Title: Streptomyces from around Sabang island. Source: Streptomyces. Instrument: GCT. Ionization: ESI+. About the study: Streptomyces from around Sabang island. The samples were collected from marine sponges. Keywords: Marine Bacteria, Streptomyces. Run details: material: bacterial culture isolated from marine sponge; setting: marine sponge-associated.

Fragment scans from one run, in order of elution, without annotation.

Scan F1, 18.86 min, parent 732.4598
mass/charge | Abund
---: | ---:
341.241 | 6.41
342.249 | 5.31
440.311 | 8.16
454.323 | 3.07
468.339 | 10.69
469.343 | 5.25
482.359 | 4.05
539.379 | 18.64
540.379 | 6.18
541.359 | 7.54
556.380 | 100.00
557.387 | 39.43
558.387 | 9.00
732.451 | 94.73

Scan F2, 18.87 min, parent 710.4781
mass/charge | Abund
---: | ---:
146.059 | 3.43
255.207 | 3.35
339.263 | 3.52
457.375 | 4.90
498.376 | 4.75
499.386 | 9.56
500.395 | 3.29
516.389 | 16.15
517.396 | 22.92
518.401 | 4.99
534.401 | 71.73
535.406 | 100.00
536.410 | 33.20
537.418 | 7.23
710.469 | 17.03

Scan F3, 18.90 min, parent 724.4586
mass/charge | Abund
---: | ---:
100.079 | 3.96
255.209 | 10.53
345.234 | 4.40
353.230 | 3.31
439.352 | 3.17
441.350 | 4.53
443.289 | 4.53
486.313 | 3.51
498.338 | 18.37
499.366 | 10.02
500.390 | 3.41
516.389 | 30.64
517.399 | 19.64
518.398 | 13.40
523.340 | 3.03
534.397 | 100.00
535.406 | 74.02
536.404 | 21.24
537.397 | 4.91
710.450 | 3.61

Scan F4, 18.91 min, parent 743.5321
mass/charge | Abund
---: | ---:
100.035 | 6.88
102.088 | 18.62
283.124 | 3.48
284.252 | 7.17
361.242 | 90.48
362.243 | 20.92
383.286 | 21.51
384.292 | 4.40
401.237 | 10.32
443.255 | 3.70
501.401 | 4.79
556.386 | 11.29
557.379 | 4.11
583.403 | 100.00
584.407 | 35.11
585.416 | 6.11
741.544 | 3.03
743.524 | 65.48

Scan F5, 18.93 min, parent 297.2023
mass/charge | Abund
---: | ---:
72.917 | 19.24
100.086 | 42.33
103.043 | 47.43
105.063 | 100.00
107.084 | 55.14
109.085 | 57.71
111.038 | 69.24
117.061 | 44.86
119.100 | 46.15
121.026 | 64.10
133.094 | 44.86
137.975 | 41.04
141.996 | 50.00
149.022 | 76.94
261.206 | 52.57
262.177 | 50.00
263.986 | 20.52
277.220 | 53.85
278.101 | 46.15
280.223 | 34.62
281.175 | 47.43
295.185 | 50.00

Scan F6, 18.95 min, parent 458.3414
mass/charge | Abund
---: | ---:
109.084 | 11.11
120.081 | 10.68
138.061 | 10.47
230.107 | 10.89
277.224 | 10.68
279.146 | 11.54
295.224 | 16.24
296.235 | 18.37
305.105 | 11.75
314.132 | 100.00
315.124 | 41.46
323.142 | 10.47
324.148 | 11.75
342.123 | 41.02
402.282 | 11.32
406.265 | 14.95
425.251 | 32.28
432.202 | 11.32
439.306 | 18.80
440.335 | 33.76
441.337 | 22.01
456.205 | 13.04

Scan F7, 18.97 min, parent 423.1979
mass/charge | Abund
---: | ---:
95.083 | 5.59
107.081 | 5.40
126.098 | 4.46
262.133 | 7.10
275.208 | 6.97
280.143 | 100.00
281.147 | 28.27
286.096 | 4.52
307.232 | 4.90
308.133 | 30.59
325.233 | 6.85
327.236 | 3.70
353.249 | 19.85
354.240 | 3.89
355.251 | 14.76
371.256 | 23.56
372.259 | 5.40
373.264 | 6.91
385.297 | 4.40
390.260 | 5.97
407.288 | 6.97
421.282 | 6.72

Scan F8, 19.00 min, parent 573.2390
mass/charge | Abund
---: | ---:
105.063 | 23.16
107.044 | 20.86
121.076 | 14.76
136.031 | 16.54
154.047 | 15.53
265.073 | 40.72
283.098 | 56.49
284.152 | 17.55
335.270 | 21.63
338.236 | 15.77
339.257 | 13.99
343.752 | 14.25
344.139 | 17.30
357.188 | 23.16
413.205 | 17.30
441.375 | 14.50
521.381 | 14.76
539.380 | 68.46
540.393 | 21.89
557.396 | 100.00
558.397 | 18.84
571.407 | 39.43

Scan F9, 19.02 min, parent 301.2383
mass/charge | Abund
---: | ---:
91.045 | 35.77
92.050 | 43.90
93.063 | 35.77
94.075 | 26.83
95.081 | 62.60
99.039 | 83.74
105.066 | 30.08
107.075 | 57.71
109.010 | 34.96
109.099 | 100.00
110.055 | 32.52
115.052 | 32.52
121.093 | 68.31
125.105 | 32.52
130.074 | 36.60
135.131 | 32.52
139.109 | 32.52
253.062 | 31.71
265.176 | 58.54
269.093 | 29.27
280.093 | 34.16
284.190 | 36.60

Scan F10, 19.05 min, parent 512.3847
mass/charge | Abund
---: | ---:
100.076 | 29.30
105.069 | 32.32
157.118 | 24.91
267.168 | 20.54
270.105 | 23.90
281.181 | 29.64
324.001 | 17.50
337.233 | 27.95
365.160 | 17.85
374.261 | 18.86
401.310 | 24.58
441.327 | 100.00
442.331 | 28.61
443.321 | 23.23
459.345 | 60.60
461.334 | 22.90
475.440 | 19.19
476.248 | 20.20
496.131 | 18.52
496.347 | 27.27
510.261 | 20.87
510.373 | 24.24

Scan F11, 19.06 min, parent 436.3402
mass/charge | Abund
---: | ---:
105.071 | 5.78
107.086 | 4.02
109.099 | 3.95
119.082 | 3.67
130.081 | 3.71
283.198 | 13.88
284.210 | 4.97
301.207 | 4.39
309.234 | 5.00
347.268 | 6.12
353.245 | 11.26
365.283 | 100.00
366.281 | 18.54
371.250 | 12.15
383.292 | 39.16
384.294 | 8.88
385.282 | 5.82
389.268 | 7.62
401.305 | 20.86
402.297 | 5.62
403.279 | 5.04
421.286 | 11.09

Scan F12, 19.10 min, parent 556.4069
mass/charge | Abund
---: | ---:
91.051 | 64.46
120.042 | 90.01
287.121 | 62.25
292.090 | 58.90
305.023 | 55.56
325.231 | 58.90
339.260 | 61.12
350.254 | 55.56
355.280 | 80.02
375.340 | 55.56
376.998 | 72.24
403.175 | 58.90
422.167 | 55.56
455.238 | 58.90
496.364 | 57.78
519.357 | 72.24
520.370 | 87.83
526.081 | 55.56
537.212 | 63.34
539.361 | 73.33
553.278 | 61.12
554.263 | 100.00

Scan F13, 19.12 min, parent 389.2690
mass/charge | Abund
---: | ---:
101.054 | 6.56
105.066 | 24.44
109.098 | 7.93
119.082 | 7.83
131.091 | 12.60
277.200 | 6.77
303.173 | 8.25
307.236 | 7.93
325.249 | 100.00
325.388 | 7.51
326.251 | 18.31
327.257 | 15.55
332.109 | 6.24
335.240 | 18.84
353.244 | 45.61
354.246 | 11.00
355.251 | 7.30
356.260 | 7.41
369.129 | 7.20
371.252 | 51.03
372.267 | 9.20
387.239 | 7.09

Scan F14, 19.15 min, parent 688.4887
mass/charge | Abund
---: | ---:
157.122 | 7.86
283.169 | 5.94
297.235 | 6.40
302.155 | 6.03
317.106 | 5.85
325.250 | 8.32
341.225 | 10.78
342.208 | 9.05
350.184 | 5.76
355.267 | 7.68
367.207 | 8.59
380.247 | 7.95
386.191 | 6.49
399.249 | 6.67
425.152 | 7.86
453.220 | 5.85
497.310 | 6.03
515.339 | 6.22
669.256 | 6.40
669.497 | 7.22
671.455 | 6.76
688.484 | 100.00

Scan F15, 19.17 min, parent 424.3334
mass/charge | Abund
---: | ---:
95.082 | 7.06
105.063 | 9.64
253.190 | 3.94
280.148 | 4.76
287.139 | 4.17
319.235 | 3.59
335.271 | 25.10
336.265 | 3.59
353.280 | 100.00
354.284 | 21.34
355.267 | 21.28
356.268 | 10.35
371.293 | 55.03
372.297 | 18.05
373.280 | 13.88
374.275 | 6.05
389.309 | 8.06
391.284 | 4.53
405.303 | 6.23
407.298 | 7.53
408.303 | 6.41
422.183 | 3.59

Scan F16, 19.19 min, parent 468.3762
mass/charge | Abund
---: | ---:
91.049 | 4.08
95.084 | 2.49
98.093 | 10.09
105.067 | 4.93
109.119 | 2.77
157.119 | 3.57
323.227 | 2.77
353.253 | 2.58
372.259 | 2.44
380.328 | 51.17
381.330 | 12.72
382.349 | 4.55
395.284 | 2.96
403.246 | 2.58
413.288 | 6.57
429.281 | 4.50
434.259 | 4.83
449.235 | 2.91
451.329 | 6.67
466.263 | 4.36
466.356 | 2.91
468.380 | 100.00

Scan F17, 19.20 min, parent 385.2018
mass/charge | Abund
---: | ---:
56.059 | 60.69
99.087 | 46.40
126.038 | 51.19
133.090 | 50.00
249.150 | 72.61
264.000 | 47.62
269.167 | 51.19
271.978 | 52.38
295.084 | 57.13
309.027 | 57.13
313.245 | 50.00
321.044 | 45.21
321.199 | 77.36
323.195 | 51.19
331.195 | 53.56
349.174 | 54.75
349.290 | 47.62
365.278 | 47.62
369.128 | 100.00
369.279 | 64.25
371.220 | 83.30
383.332 | 83.30

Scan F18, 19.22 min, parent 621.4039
mass/charge | Abund
---: | ---:
321.251 | 7.17
332.174 | 4.97
336.232 | 5.86
337.191 | 5.05
339.266 | 9.45
355.238 | 5.29
377.253 | 5.62
413.268 | 6.51
414.275 | 4.72
455.256 | 6.60
566.407 | 5.21
585.386 | 82.47
586.389 | 24.11
587.411 | 9.61
593.431 | 4.80
603.401 | 80.22
604.396 | 45.19
605.410 | 8.06
606.384 | 6.19
607.410 | 6.27
619.380 | 8.80
621.409 | 100.00

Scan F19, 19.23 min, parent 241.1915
mass/charge | Abund
---: | ---:
92.054 | 32.76
95.085 | 39.99
97.058 | 16.17
99.023 | 12.34
103.031 | 8.94
105.068 | 100.00
107.083 | 17.87
109.048 | 4.68
110.086 | 6.38
117.076 | 18.30
118.104 | 6.81
123.119 | 7.66
135.136 | 9.36
165.101 | 10.64
224.126 | 24.68

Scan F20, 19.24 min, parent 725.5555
mass/charge | Abund
---: | ---:
100.035 | 11.63
102.084 | 10.71
282.286 | 30.63
329.253 | 14.17
335.214 | 15.32
345.246 | 100.00
346.248 | 32.83
347.237 | 12.90
355.255 | 13.13
373.272 | 16.93
381.308 | 32.02
385.233 | 14.17
427.256 | 15.90
427.365 | 10.37
499.401 | 17.85
535.404 | 22.12
565.430 | 49.42
566.434 | 14.86
567.424 | 10.60
581.438 | 12.68
680.444 | 15.78
681.460 | 14.98

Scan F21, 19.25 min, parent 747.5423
mass/charge | Abund
---: | ---:
292.152 | 18.42
333.203 | 27.89
341.190 | 19.74
349.224 | 100.00
350.216 | 30.51
355.255 | 32.10
363.235 | 21.04
377.214 | 24.46
403.237 | 17.88
413.270 | 24.20
421.295 | 23.68
424.175 | 22.36
449.226 | 35.25
485.312 | 17.88
505.393 | 33.42
533.328 | 32.88
553.219 | 20.26
556.388 | 18.95
702.913 | 20.79
703.531 | 19.47
729.519 | 20.52
745.473 | 18.68

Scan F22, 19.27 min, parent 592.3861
mass/charge | Abund
---: | ---:
86.089 | 3.90
100.073 | 23.32
105.069 | 3.57
130.042 | 3.33
133.097 | 3.62
263.149 | 3.23
297.219 | 3.09
337.258 | 3.14
339.255 | 7.95
351.200 | 4.28
355.258 | 3.99
365.085 | 3.33
456.346 | 100.00
457.352 | 35.01
458.358 | 4.71
559.426 | 14.89
560.438 | 3.09
574.370 | 55.03
575.394 | 18.36
576.396 | 4.85
577.432 | 9.80
590.306 | 4.66

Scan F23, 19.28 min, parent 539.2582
mass/charge | Abund
---: | ---:
101.059 | 18.59
102.058 | 23.13
105.065 | 16.78
108.050 | 14.06
109.107 | 16.32
136.040 | 31.98
262.087 | 14.51
265.080 | 72.31
283.094 | 100.00
311.180 | 18.14
313.105 | 18.59
324.087 | 14.97
355.261 | 39.92
373.285 | 25.85
401.222 | 27.44
441.334 | 19.73
484.343 | 20.18
486.366 | 14.73
496.323 | 15.87
500.382 | 15.87
503.350 | 16.78
518.395 | 18.37

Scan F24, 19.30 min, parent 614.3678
mass/charge | Abund
---: | ---:
117.088 | 4.25
267.161 | 2.83
273.032 | 3.25
291.202 | 4.67
315.829 | 2.99
358.281 | 3.46
359.266 | 2.94
361.249 | 3.56
367.303 | 4.35
388.282 | 3.15
391.223 | 2.88
414.269 | 4.98
496.341 | 22.66
497.353 | 5.82
498.346 | 3.25
540.230 | 2.83
562.324 | 2.99
598.300 | 4.20
599.438 | 6.56
600.234 | 3.04
612.453 | 5.87
614.362 | 100.00

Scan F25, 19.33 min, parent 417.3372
mass/charge | Abund
---: | ---:
95.081 | 31.42
107.079 | 34.28
118.055 | 29.71
127.105 | 26.86
269.188 | 54.83
285.116 | 29.15
287.197 | 36.57
293.296 | 25.15
295.233 | 48.56
302.099 | 100.00
303.116 | 40.58
321.252 | 23.43
331.203 | 23.43
351.122 | 27.42
364.300 | 36.01
367.206 | 28.00
381.304 | 74.27
382.319 | 40.58
388.163 | 26.86
398.273 | 32.57
399.332 | 64.01
415.328 | 34.28

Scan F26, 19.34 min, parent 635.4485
mass/charge | Abund
---: | ---:
107.080 | 51.66
119.085 | 20.73
333.201 | 22.69
355.258 | 98.34
356.263 | 85.21
380.157 | 30.59
399.328 | 25.00
442.289 | 20.73
446.119 | 20.73
457.342 | 24.34
566.462 | 25.00
583.389 | 38.16
584.379 | 25.32
599.466 | 37.82
601.435 | 29.27
603.247 | 20.40
603.411 | 20.73
616.363 | 21.39
617.424 | 100.00
618.420 | 51.32
619.409 | 65.14
633.386 | 45.39

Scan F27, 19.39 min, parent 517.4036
mass/charge | Abund
---: | ---:
98.092 | 16.37
109.096 | 10.91
119.085 | 8.05
263.153 | 6.96
270.064 | 18.55
330.170 | 7.09
373.256 | 15.55
374.127 | 12.41
380.320 | 24.56
382.352 | 50.34
383.329 | 12.55
387.328 | 13.37
401.339 | 8.73
422.334 | 29.61
440.362 | 21.28
441.346 | 15.42
458.360 | 100.00
459.363 | 29.05
460.368 | 11.46
479.093 | 7.09
500.324 | 12.83
515.320 | 18.01

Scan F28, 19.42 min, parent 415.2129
mass/charge | Abund
---: | ---:
91.048 | 31.27
103.052 | 7.39
104.062 | 5.10
105.064 | 10.89
107.086 | 43.68
108.086 | 4.58
117.064 | 8.98
119.084 | 100.00
120.105 | 3.93
399.233 | 5.56
413.283 | 7.34
415.210 | 7.10

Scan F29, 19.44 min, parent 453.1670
mass/charge | Abund
---: | ---:
105.065 | 4.17
337.249 | 6.55
355.259 | 100.00
356.264 | 27.49
373.275 | 12.65
374.269 | 3.39
401.267 | 42.94
402.268 | 8.26
453.164 | 9.11

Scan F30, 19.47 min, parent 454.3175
mass/charge | Abund
---: | ---:
105.068 | 4.01
107.084 | 3.29
119.083 | 3.53
337.247 | 4.61
355.261 | 100.00
356.265 | 21.04
373.270 | 13.54
401.265 | 42.82
402.269 | 9.86
454.313 | 12.66

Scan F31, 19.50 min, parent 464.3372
mass/charge | Abund
---: | ---:
105.067 | 6.08
107.082 | 4.32
321.255 | 9.63
339.264 | 22.94
340.270 | 4.35
428.313 | 100.00
429.316 | 20.72
430.314 | 4.73
446.325 | 6.45

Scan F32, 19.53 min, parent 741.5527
mass/charge | Abund
---: | ---:
102.092 | 10.49
282.278 | 36.86
283.280 | 9.21
345.250 | 32.53
347.239 | 10.70
356.267 | 9.09
361.242 | 73.88
362.250 | 17.63
381.307 | 37.05
382.305 | 12.06
385.247 | 7.72
413.266 | 29.21
414.269 | 7.85
415.211 | 9.66
437.197 | 12.72
438.198 | 7.89
454.302 | 10.78
459.264 | 51.95
460.273 | 11.11
486.330 | 9.99
581.424 | 100.00
582.422 | 36.14

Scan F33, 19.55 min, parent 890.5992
mass/charge | Abund
---: | ---:
119.096 | 14.21
309.132 | 11.65
338.255 | 15.91
355.256 | 73.58
356.260 | 47.17
387.215 | 11.93
395.245 | 13.92
402.274 | 23.29
415.256 | 15.34
422.473 | 16.20
424.076 | 15.05
454.308 | 90.33
455.320 | 100.00
457.256 | 14.21
459.278 | 55.96
460.261 | 31.25
466.279 | 11.93
487.465 | 12.50
503.284 | 13.35
527.214 | 11.65
543.191 | 12.21
779.480 | 14.49

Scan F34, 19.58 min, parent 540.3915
mass/charge | Abund
---: | ---:
105.066 | 3.45
337.251 | 4.46
355.261 | 100.00
356.265 | 22.34
357.275 | 3.05
373.270 | 26.29
374.277 | 3.92
487.332 | 6.16

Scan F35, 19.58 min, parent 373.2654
mass/charge | Abund
---: | ---:
102.087 | 3.24
105.071 | 3.13
119.083 | 7.17
319.242 | 8.04
337.247 | 8.44
338.254 | 3.50
346.248 | 5.25
355.261 | 100.00
356.266 | 21.72
357.271 | 3.81

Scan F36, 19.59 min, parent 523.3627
mass/charge | Abund
---: | ---:
105.064 | 3.03
107.082 | 10.10
109.094 | 4.03
145.094 | 3.97
270.132 | 4.76
279.223 | 5.07
337.251 | 7.48
339.257 | 5.28
340.256 | 3.40
355.262 | 100.00
356.062 | 3.40
356.266 | 27.10
357.271 | 3.61
373.266 | 18.98
387.197 | 4.71
465.235 | 3.97
476.371 | 3.50
487.235 | 4.24
487.334 | 3.35
504.244 | 3.77
521.307 | 6.38

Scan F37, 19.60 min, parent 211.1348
mass/charge | Abund
---: | ---:
90.881 | 3.94
92.061 | 12.12
95.078 | 35.16
95.864 | 5.76
96.081 | 12.12
97.024 | 23.03
98.053 | 30.00
103.059 | 11.52
105.068 | 28.17
106.968 | 3.64
107.089 | 19.70
109.079 | 15.15
114.085 | 16.66
115.053 | 100.00
121.952 | 3.94
123.116 | 8.79
125.085 | 6.06
129.113 | 10.30
139.053 | 16.06
140.053 | 29.10
142.063 | 16.97
166.070 | 10.30

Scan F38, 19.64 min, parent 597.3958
mass/charge | Abund
---: | ---:
91.050 | 15.60
105.067 | 29.32
108.017 | 14.84
311.117 | 10.90
355.253 | 30.27
426.468 | 11.09
438.197 | 10.71
519.358 | 100.00
520.365 | 26.12
521.371 | 13.16
537.369 | 94.19
538.363 | 24.62
539.382 | 14.28
561.367 | 59.77
562.383 | 30.08
563.374 | 38.92
564.376 | 10.53
579.381 | 73.29
580.389 | 18.42
581.410 | 19.36
582.374 | 22.18
595.331 | 29.52

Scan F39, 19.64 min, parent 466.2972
mass/charge | Abund
---: | ---:
103.067 | 11.74
113.017 | 12.21
121.036 | 12.21
131.079 | 14.09
133.095 | 12.44
265.083 | 24.41
271.177 | 13.61
275.212 | 14.78
293.210 | 23.94
308.209 | 16.66
339.266 | 21.83
341.280 | 12.67
353.240 | 12.92
370.202 | 11.51
373.259 | 19.96
403.161 | 11.97
413.307 | 16.20
415.313 | 26.29
428.310 | 65.97
429.295 | 19.96
464.274 | 100.00
466.299 | 61.52

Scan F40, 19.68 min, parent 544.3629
mass/charge | Abund
---: | ---:
95.081 | 5.38
101.058 | 10.53
105.075 | 4.81
107.090 | 3.70
119.082 | 6.68
310.238 | 4.56
319.238 | 6.42
337.243 | 5.82
355.259 | 100.00
356.264 | 32.84
357.272 | 6.61
373.270 | 75.29
374.275 | 15.41
511.423 | 18.98
529.434 | 14.53

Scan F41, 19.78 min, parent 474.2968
mass/charge | Abund
---: | ---:
102.094 | 5.58
107.083 | 6.37
273.189 | 5.35
279.135 | 6.77
295.227 | 5.58
314.089 | 5.19
329.237 | 5.66
339.257 | 7.55
359.259 | 7.32
360.126 | 5.19
375.279 | 7.32
410.175 | 7.48
413.264 | 60.57
414.265 | 19.75
437.349 | 49.79
438.342 | 17.47
439.352 | 7.08
440.356 | 10.85
441.300 | 8.42
458.353 | 5.04
472.285 | 7.86
474.290 | 100.00

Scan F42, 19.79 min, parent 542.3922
mass/charge | Abund
---: | ---:
101.055 | 72.27
109.091 | 5.92
115.070 | 8.31
117.079 | 5.50
119.080 | 6.65
175.098 | 5.50
275.182 | 9.03
276.175 | 5.09
282.127 | 5.61
296.232 | 9.03
355.262 | 100.00
356.261 | 29.59
369.272 | 6.96
373.271 | 78.08
374.262 | 13.81
396.288 | 8.31
406.171 | 5.19
408.254 | 7.58
414.298 | 7.89
459.261 | 6.85
525.324 | 5.50
527.377 | 5.40

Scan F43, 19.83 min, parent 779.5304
mass/charge | Abund
---: | ---:
295.152 | 1.21
322.168 | 1.17
337.279 | 2.30
355.256 | 2.49
365.214 | 16.82
366.219 | 4.02
389.214 | 1.21
393.225 | 1.67
437.293 | 4.20
438.304 | 1.59
465.232 | 2.59
468.326 | 1.77
473.282 | 2.14
509.274 | 2.03
522.280 | 1.64
537.398 | 3.10
565.343 | 4.86
566.333 | 4.78
567.336 | 2.75
637.407 | 1.55
638.422 | 1.28
779.521 | 100.00

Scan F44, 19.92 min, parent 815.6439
mass/charge | Abund
---: | ---:
109.097 | 4.85
253.191 | 4.17
256.219 | 4.24
351.300 | 12.88
352.290 | 7.31
355.266 | 16.91
357.274 | 5.64
369.312 | 77.69
370.317 | 48.32
371.318 | 11.96
373.274 | 9.88
387.322 | 100.00
388.326 | 59.67
389.331 | 11.14
405.332 | 6.63
406.341 | 4.68
407.270 | 5.84
424.329 | 6.25
425.224 | 9.53
426.317 | 25.59
427.327 | 5.84
535.397 | 6.12

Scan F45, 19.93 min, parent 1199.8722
mass/charge | Abund
---: | ---:
415.279 | 100.00
416.283 | 27.49
417.284 | 3.76
433.290 | 8.93
456.303 | 10.64
457.306 | 3.58
807.570 | 54.44
808.573 | 28.69
809.578 | 8.47

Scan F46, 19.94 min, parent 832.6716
mass/charge | Abund
---: | ---:
281.213 | 3.84
351.305 | 11.86
352.293 | 3.81
369.314 | 75.59
370.313 | 55.96
371.313 | 8.02
387.324 | 53.91
388.324 | 35.64
389.336 | 7.32
405.331 | 11.86
406.336 | 6.13
423.341 | 3.48
424.354 | 3.45
440.367 | 100.00
441.374 | 70.26
442.206 | 4.72
442.368 | 20.03
443.243 | 7.87
445.330 | 7.90
816.633 | 3.75
817.652 | 3.05

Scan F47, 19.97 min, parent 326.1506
mass/charge | Abund
---: | ---:
140.049 | 3.16
167.061 | 6.71
280.143 | 100.00
281.145 | 24.57
326.146 | 39.72

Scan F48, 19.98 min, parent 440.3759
mass/charge | Abund
---: | ---:
91.047 | 3.01
95.075 | 4.76
101.055 | 3.26
105.065 | 7.41
107.091 | 4.01
109.100 | 4.62
269.203 | 3.40
327.199 | 4.54
349.278 | 5.83
351.305 | 8.09
367.291 | 6.70
368.296 | 4.47
369.314 | 100.00
370.312 | 28.42
371.311 | 3.94
387.321 | 59.57
388.321 | 12.31
389.332 | 3.40
405.255 | 3.11
423.235 | 3.83

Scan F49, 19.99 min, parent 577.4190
mass/charge | Abund
---: | ---:
107.080 | 22.13
108.091 | 21.14
121.065 | 17.59
147.098 | 14.23
348.132 | 16.00
357.274 | 30.44
414.180 | 32.81
414.302 | 57.13
499.382 | 100.00
500.387 | 31.03
501.387 | 18.18
539.323 | 36.57
540.324 | 13.24
541.397 | 70.95
542.405 | 15.22
543.387 | 15.81
557.330 | 30.64
558.339 | 18.58
559.415 | 73.54
559.588 | 19.17
560.402 | 42.48
575.335 | 50.00

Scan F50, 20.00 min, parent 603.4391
mass/charge | Abund
---: | ---:
114.091 | 95.70
123.137 | 42.72
131.080 | 50.44
212.143 | 43.58
281.175 | 42.72
317.121 | 56.40
348.124 | 43.58
355.260 | 51.27
357.273 | 48.71
358.295 | 93.99
371.245 | 53.86
481.359 | 98.29
482.358 | 80.32
517.377 | 46.14
569.417 | 47.00
570.426 | 45.29
571.325 | 45.29
572.392 | 47.85
586.395 | 44.43
587.407 | 60.69
600.397 | 100.00
601.397 | 98.29

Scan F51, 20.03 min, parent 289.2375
mass/charge | Abund
---: | ---:
94.067 | 40.97
96.098 | 54.20
98.052 | 40.97
105.043 | 57.81
109.097 | 100.00
111.070 | 12.05
119.032 | 49.39
121.097 | 45.78
160.077 | 34.94
186.068 | 42.16
265.894 | 24.10
271.085 | 45.78
275.158 | 40.97
289.240 | 37.35

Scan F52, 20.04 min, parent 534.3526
mass/charge | Abund
---: | ---:
102.082 | 3.65
105.069 | 15.55
107.079 | 4.51
271.195 | 4.32
323.156 | 3.65
383.331 | 24.62
384.328 | 5.18
401.340 | 48.27
402.345 | 16.03
454.375 | 8.83
455.371 | 4.27
457.338 | 4.03
463.286 | 100.00
464.292 | 25.54
465.294 | 3.70
481.293 | 42.65
482.295 | 21.40
483.292 | 5.66
499.378 | 7.29
515.224 | 3.74
517.365 | 9.17
532.348 | 5.76

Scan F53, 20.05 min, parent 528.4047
mass/charge | Abund
---: | ---:
97.031 | 35.02
103.041 | 35.02
118.072 | 39.41
126.088 | 58.40
126.947 | 35.75
133.090 | 37.22
154.080 | 35.02
287.097 | 43.80
292.180 | 38.68
304.183 | 36.48
335.205 | 50.35
369.216 | 32.85
466.285 | 39.41
470.232 | 52.55
477.294 | 48.89
495.229 | 32.85
498.314 | 37.95
510.918 | 35.02
511.030 | 35.02
511.347 | 100.00
525.432 | 34.32
526.385 | 81.04

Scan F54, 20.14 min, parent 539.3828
mass/charge | Abund
---: | ---:
93.069 | 5.62
105.068 | 6.29
107.083 | 7.78
109.099 | 5.21
265.083 | 6.04
266.107 | 5.87
311.215 | 100.00
312.217 | 17.61
331.183 | 5.38
355.274 | 5.95
438.329 | 5.79
441.327 | 10.83
442.325 | 9.34
445.322 | 5.95
459.338 | 37.30
460.355 | 12.32
465.260 | 8.11
467.315 | 5.29
483.312 | 7.03
503.274 | 5.46
537.350 | 9.84
539.379 | 94.04

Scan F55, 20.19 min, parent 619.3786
mass/charge | Abund
---: | ---:
97.060 | 2.19
307.170 | 2.19
311.295 | 2.04
321.272 | 2.89
335.209 | 2.04
353.244 | 2.74
355.248 | 2.67
357.275 | 2.08
444.353 | 2.26
497.366 | 2.19
523.390 | 7.19
541.395 | 18.20
542.401 | 5.52
543.347 | 2.04
568.455 | 2.11
577.358 | 7.86
601.404 | 4.63
603.247 | 2.15
616.407 | 2.11
617.176 | 2.78
617.408 | 4.60
619.371 | 100.00

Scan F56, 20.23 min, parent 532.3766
mass/charge | Abund
---: | ---:
105.067 | 2.85
107.053 | 15.01
109.098 | 2.07
119.085 | 5.41
355.262 | 12.29
356.260 | 2.40
365.310 | 2.35
373.268 | 9.38
374.282 | 2.85
378.317 | 4.75
383.328 | 12.83
384.325 | 2.86
401.339 | 20.32
402.337 | 2.78
435.369 | 3.07
454.381 | 5.87
463.287 | 34.38
464.288 | 10.29
481.297 | 16.02
482.306 | 5.55
514.363 | 3.40
532.376 | 100.00

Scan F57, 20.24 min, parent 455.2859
mass/charge | Abund
---: | ---:
102.091 | 34.11
105.059 | 68.99
107.094 | 34.11
115.068 | 36.42
120.040 | 36.42
137.102 | 39.54
165.974 | 38.76
261.120 | 100.00
345.200 | 37.20
355.242 | 45.73
357.272 | 79.08
358.287 | 70.55
380.133 | 60.46
381.273 | 51.93
383.307 | 55.04
401.328 | 56.60
419.281 | 63.58
422.281 | 40.32
423.264 | 37.20
438.240 | 37.20
439.340 | 57.34
453.306 | 56.60

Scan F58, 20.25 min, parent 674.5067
mass/charge | Abund
---: | ---:
117.083 | 17.46
120.084 | 10.29
131.048 | 11.21
265.070 | 11.03
283.148 | 12.13
291.214 | 67.49
317.067 | 23.35
349.251 | 29.78
350.258 | 10.66
355.265 | 17.10
393.223 | 10.29
407.292 | 10.66
423.311 | 29.04
425.317 | 27.03
445.292 | 29.78
483.354 | 19.68
520.227 | 13.79
641.339 | 11.58
657.475 | 100.00
658.478 | 50.93
660.428 | 10.66
672.479 | 10.66

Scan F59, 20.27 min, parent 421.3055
mass/charge | Abund
---: | ---:
99.036 | 35.94
104.041 | 50.00
105.078 | 38.59
106.077 | 40.33
109.086 | 40.33
119.083 | 64.00
146.061 | 81.56
273.179 | 56.11
275.128 | 46.48
282.095 | 39.44
305.080 | 42.07
314.142 | 40.33
315.214 | 42.07
321.237 | 36.83
337.247 | 68.41
341.230 | 60.52
363.155 | 45.59
365.310 | 41.22
369.272 | 100.00
371.237 | 50.00
383.236 | 45.59
387.268 | 44.70

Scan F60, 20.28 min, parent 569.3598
mass/charge | Abund
---: | ---:
95.080 | 4.20
107.079 | 4.59
112.073 | 4.73
120.045 | 5.33
136.032 | 3.74
279.109 | 3.85
295.247 | 7.66
297.229 | 4.41
321.261 | 11.79
337.239 | 4.94
339.257 | 9.92
355.260 | 7.69
356.264 | 4.90
396.291 | 71.68
397.287 | 20.79
414.298 | 100.00
415.296 | 25.22
416.308 | 6.77
432.307 | 16.09
433.312 | 4.55
533.329 | 9.63
551.344 | 8.89

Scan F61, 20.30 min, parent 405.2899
mass/charge | Abund
---: | ---:
119.084 | 33.13
121.092 | 13.98
131.083 | 12.77
134.052 | 12.77
146.043 | 14.28
147.137 | 17.63
270.035 | 13.98
293.252 | 14.59
307.266 | 21.28
319.236 | 34.03
343.117 | 14.89
343.877 | 13.67
349.146 | 13.07
353.241 | 13.07
368.271 | 14.28
369.276 | 100.00
370.083 | 16.42
370.273 | 27.66
378.183 | 13.07
387.286 | 68.07
388.277 | 15.81
389.295 | 15.81

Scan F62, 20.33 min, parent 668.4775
mass/charge | Abund
---: | ---:
123.076 | 17.36
130.059 | 12.50
277.176 | 31.59
279.205 | 20.31
337.244 | 17.02
351.099 | 13.72
355.261 | 100.00
356.262 | 33.50
357.277 | 30.91
369.263 | 15.80
373.271 | 11.80
389.292 | 12.67
410.331 | 11.80
414.307 | 14.23
415.276 | 27.61
551.492 | 13.72
615.420 | 48.27
616.386 | 13.02
633.420 | 35.94
634.431 | 18.41
651.441 | 25.17
652.427 | 20.48

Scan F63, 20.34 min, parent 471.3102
mass/charge | Abund
---: | ---:
105.062 | 4.21
109.096 | 4.41
119.082 | 3.41
121.089 | 3.53
147.113 | 3.05
339.258 | 12.08
357.279 | 100.00
358.277 | 37.21
359.282 | 6.78
376.284 | 3.21
453.327 | 5.26
469.280 | 6.18
